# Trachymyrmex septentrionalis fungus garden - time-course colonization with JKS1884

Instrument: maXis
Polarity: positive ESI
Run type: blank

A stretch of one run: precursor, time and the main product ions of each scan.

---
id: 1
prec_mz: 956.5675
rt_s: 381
peak_mz: [282.1817,355.1967,356.2075,440.2446,456.2357,653.3672,654.3591,738.4166,739.4169,754.4096,754.4734,755.4918,769.4858,776.4648,777.4666,778.4822,790.4846,851.5056]
rel_int: [15,38,16,49,10,26,14,38,14,12,15,15,28,100,30,12,14,26]

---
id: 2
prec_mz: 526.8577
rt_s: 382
peak_mz: [118.1254,198.1859,214.1204,226.1811,227.1847,257.1245,271.1408,271.1778,283.2029,284.2061,299.1706,354.2731,356.1911,382.2693,383.2744,384.2233,455.2599,467.3193]
rel_int: [22,52,15,100,17,12,22,22,88,14,38,12,31,38,12,16,13,17]

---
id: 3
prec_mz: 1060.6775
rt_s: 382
peak_mz: [157.1022,200.8627,257.1377,368.2411,453.3063,454.3090,467.3156,468.3209,469.3246,539.3784,567.3725,666.4238,667.4142,668.4266,732.2011,765.4785,1039.2208,1060.6793]
rel_int: [4,4,4,4,6,7,6,12,5,4,4,8,4,4,4,4,4,100]

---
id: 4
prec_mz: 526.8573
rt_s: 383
peak_mz: [173.1043,198.1871,200.1062,214.1183,226.1813,242.1509,271.1382,271.1816,283.2001,284.2098,299.1667,300.1798,311.1760,328.1976,354.2723,356.1925,382.2699,467.3262]
rel_int: [15,66,13,16,83,20,16,16,100,22,34,13,14,18,16,17,37,17]

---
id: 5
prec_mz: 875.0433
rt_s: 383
peak_mz: [184.0780,282.1534,296.1920,300.1525,301.1538,381.2479,382.2536,412.2560,413.2384,498.2897,499.2931,509.3073,608.3802,612.4081,613.4111,725.4170,726.4274,839.5183]
rel_int: [21,20,31,38,20,25,23,20,74,100,35,15,25,36,15,38,20,17]

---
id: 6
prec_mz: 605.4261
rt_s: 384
peak_mz: [101.0750,109.1045,128.0604,168.0804,211.1448,215.1778,256.1285,268.1465,301.1383,324.2236,341.2132,355.2415,369.2141,386.2396,388.8516,403.2632,482.3085,605.4222]
rel_int: [2,2,2,2,3,8,10,2,3,3,2,2,5,2,2,2,3,100]

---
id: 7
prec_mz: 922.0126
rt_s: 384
peak_mz: [128.0739,169.0925,195.0010,245.0787,245.1544,274.1100,301.1424,302.1453,305.1125,382.3379,506.1640,515.0094,582.3937,644.0002,651.7097,657.9714,918.7419,922.0110]
rel_int: [3,4,6,3,3,3,45,8,4,3,4,4,4,5,4,3,3,100]

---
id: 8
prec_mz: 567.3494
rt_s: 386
peak_mz: [101.0739,109.1089,128.0725,197.0821,208.2110,214.1502,228.1377,242.1570,256.1273,257.1292,270.1459,285.3335,300.2883,341.2111,343.1825,369.2152,370.2185,564.6477]
rel_int: [9,6,7,5,5,10,16,8,100,10,5,5,5,7,5,22,7,11]

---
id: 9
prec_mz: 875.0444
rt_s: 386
peak_mz: [256.1307,296.1945,355.2007,381.2447,399.2217,413.2354,440.2529,498.2913,499.2975,612.4063,613.4110,623.3983,648.4114,667.3771,711.4041,712.4054,853.5587,854.5542]
rel_int: [18,23,23,61,20,34,33,100,27,37,50,19,30,34,51,30,17,19]

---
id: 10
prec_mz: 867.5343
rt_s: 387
peak_mz: [256.1279,296.1956,355.1959,381.2476,440.2482,441.2505,442.2629,454.2604,509.3062,568.3071,612.4033,626.4279,627.4238,667.3768,668.3762,669.3920,681.3972,823.4651]
rel_int: [33,38,66,40,100,29,22,22,19,22,20,67,27,66,23,15,19,16]

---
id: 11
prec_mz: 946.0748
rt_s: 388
peak_mz: [270.1461,282.1794,355.1989,395.2643,440.2485,523.3273,652.3664,653.3617,654.3609,724.4078,738.4195,739.4222,768.4986,769.4857,770.4960,771.4894,837.4775,838.4914]
rel_int: [10,18,26,9,38,7,8,25,9,11,30,10,11,100,30,11,18,7]

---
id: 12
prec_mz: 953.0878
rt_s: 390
peak_mz: [270.1453,282.1824,355.1966,374.2374,395.2628,440.2492,441.2523,523.3251,651.3842,653.3633,654.3671,738.4164,739.4196,768.4992,769.5029,770.5056,851.5046,852.5024]
rel_int: [4,7,19,5,5,34,8,8,6,26,8,37,13,100,45,11,12,6]

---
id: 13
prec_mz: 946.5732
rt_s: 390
peak_mz: [270.1496,282.1776,355.1964,375.2197,395.2660,440.2510,441.2521,568.3119,653.3632,654.3669,738.4151,739.4229,755.4704,756.4739,768.5062,769.4876,770.4877,837.4890]
rel_int: [10,25,46,11,12,62,25,11,50,15,54,25,85,40,26,100,40,14]

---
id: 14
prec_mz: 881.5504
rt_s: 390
peak_mz: [296.2009,300.1537,381.2514,412.2528,413.2361,498.2937,509.3098,512.3080,513.3102,523.3215,608.3758,612.4080,613.4125,639.3820,739.4388,740.4341,838.5093,839.5271]
rel_int: [21,50,25,17,79,32,13,100,36,19,32,47,17,15,37,16,13,18]

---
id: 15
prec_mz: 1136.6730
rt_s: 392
peak_mz: [270.1457,355.1965,356.2007,440.2489,441.2521,568.3077,569.3108,653.3613,654.3648,655.3699,738.4149,739.4185,740.4214,851.4990,852.5044,938.5324,1033.6038,1136.6702]
rel_int: [7,44,8,95,23,16,5,67,25,5,100,39,7,27,15,7,7,15]

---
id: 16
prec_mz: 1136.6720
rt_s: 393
peak_mz: [270.1465,355.1978,356.2019,440.2495,441.2522,442.2513,568.3099,569.3083,653.3619,654.3666,738.4145,739.4174,740.4252,851.4963,852.5056,938.5334,1033.6150,1136.6747]
rel_int: [12,50,10,100,27,6,18,5,70,25,100,40,12,26,12,9,7,15]

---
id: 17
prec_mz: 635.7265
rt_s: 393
peak_mz: [169.1372,197.1307,199.1090,228.1715,229.1555,242.1519,270.1452,271.1505,282.1820,283.1853,299.1726,355.1961,356.1998,374.2447,384.2209,395.2636,440.2487,481.2733]
rel_int: [16,24,54,12,13,11,100,12,61,16,29,79,20,12,23,15,41,12]

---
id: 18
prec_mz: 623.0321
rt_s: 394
peak_mz: [269.9366,289.9436,290.9269,331.9531,333.9492,351.9598,353.9550,393.9700,413.9769,415.9727,455.9870,457.9824,475.9937,477.9884,540.0068,541.0086,558.0165,623.0339]
rel_int: [5,7,6,13,5,9,6,25,13,14,22,6,23,40,100,13,33,92]

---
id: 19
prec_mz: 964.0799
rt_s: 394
peak_mz: [229.1551,270.1476,355.1949,440.2499,441.2451,568.3148,653.3699,654.3566,654.3823,738.4223,739.4143,768.5065,769.5121,790.4821,791.4871,792.4908,851.5054,852.5019]
rel_int: [8,9,34,47,12,8,40,7,11,32,17,30,14,100,49,11,13,10]

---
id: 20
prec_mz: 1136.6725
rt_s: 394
peak_mz: [199.1071,270.1453,355.1973,356.1958,385.2271,440.2470,441.2506,568.3030,653.3625,654.3744,738.4167,739.4200,740.4061,851.4940,852.5002,938.5263,1033.5999,1136.6598]
rel_int: [12,8,56,6,6,100,29,15,51,22,97,38,11,38,17,9,11,9]

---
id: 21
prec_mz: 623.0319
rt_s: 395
peak_mz: [289.9436,291.9390,331.9527,351.9595,353.9550,373.9633,393.9702,413.9749,415.9733,455.9876,457.9833,475.9935,477.9893,478.9867,540.0063,541.0098,558.0172,623.0337]
rel_int: [6,5,13,10,5,5,23,14,16,20,7,21,38,5,100,11,30,100]

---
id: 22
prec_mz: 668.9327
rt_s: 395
peak_mz: [118.1278,212.1642,242.1515,269.1872,299.1709,340.2597,356.1904,368.2516,369.2577,384.2260,441.2811,453.3047,454.3110,469.2732,512.2830,567.3459,586.3911,597.3372]
rel_int: [13,30,11,80,33,32,19,100,18,18,14,56,18,21,19,11,10,12]

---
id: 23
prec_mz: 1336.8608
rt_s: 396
peak_mz: [368.2493,453.3039,567.3535,586.3896,597.3452,666.4174,751.4718,752.4670,753.4911,808.5017,865.5141,964.5818,1049.6359,1050.6515,1051.6410,1106.6665,1219.7450,1220.7424]
rel_int: [20,40,17,36,17,47,100,29,16,17,19,29,54,34,17,22,21,24]

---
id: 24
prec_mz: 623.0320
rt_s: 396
peak_mz: [289.9442,290.9271,331.9539,351.9600,353.9552,393.9707,395.9663,413.9773,415.9719,455.9868,457.9845,475.9930,477.9889,478.9869,540.0058,541.0087,558.0165,623.0319]
rel_int: [7,5,13,10,5,24,5,16,15,20,6,22,38,6,100,12,36,96]

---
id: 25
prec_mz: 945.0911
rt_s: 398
peak_mz: [282.1840,355.1975,374.2387,395.2639,440.2509,441.2568,523.3215,568.3115,651.3842,653.3625,654.3680,738.4135,739.4210,768.5002,769.4985,770.5053,851.5020,922.5374]
rel_int: [10,20,8,8,34,8,9,5,6,25,7,26,11,100,43,12,8,8]

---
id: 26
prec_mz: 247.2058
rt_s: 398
peak_mz: [107.0533,107.0890,108.0597,122.0664,124.0907,135.0838,136.0916,148.0919,149.0953,163.1145,164.1147,165.1195,186.9954,204.1192,245.2197]
rel_int: [100,6,6,7,21,73,6,9,13,50,13,9,5,7,6]

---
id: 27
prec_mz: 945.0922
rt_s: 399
peak_mz: [282.1827,355.1952,374.2421,440.2496,441.2576,523.3220,568.3174,644.0217,653.3661,654.3680,724.4044,738.4187,739.4225,768.5009,769.4964,770.4994,851.4921,922.5343]
rel_int: [14,36,10,57,13,20,12,9,31,15,12,53,9,100,84,20,10,10]

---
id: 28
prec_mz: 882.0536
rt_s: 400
peak_mz: [242.1616,296.1971,300.1565,341.2220,381.2488,413.2376,426.2722,466.2970,498.2962,499.2958,509.3088,537.3474,612.4188,613.4091,622.3950,725.4237,726.4297,853.5679]
rel_int: [12,19,42,14,23,53,37,11,100,37,11,14,56,19,20,40,28,21]

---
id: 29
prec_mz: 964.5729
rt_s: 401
peak_mz: [282.1820,355.1978,356.2002,440.2487,441.2493,568.3055,653.3608,654.3678,738.4138,739.4193,769.4797,770.4833,791.4647,792.4675,793.4702,851.5045,852.5010,938.5300]
rel_int: [3,21,4,29,10,4,22,7,29,12,21,12,100,46,10,12,6,3]

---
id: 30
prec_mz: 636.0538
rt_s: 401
peak_mz: [169.1374,197.1299,199.1093,214.1194,242.1513,270.1455,271.1495,282.1803,283.1849,299.1707,327.1997,355.1966,356.1973,357.2107,375.2254,384.2209,395.2644,440.2510]
rel_int: [14,26,63,9,15,100,12,64,17,36,10,90,20,11,8,24,17,36]
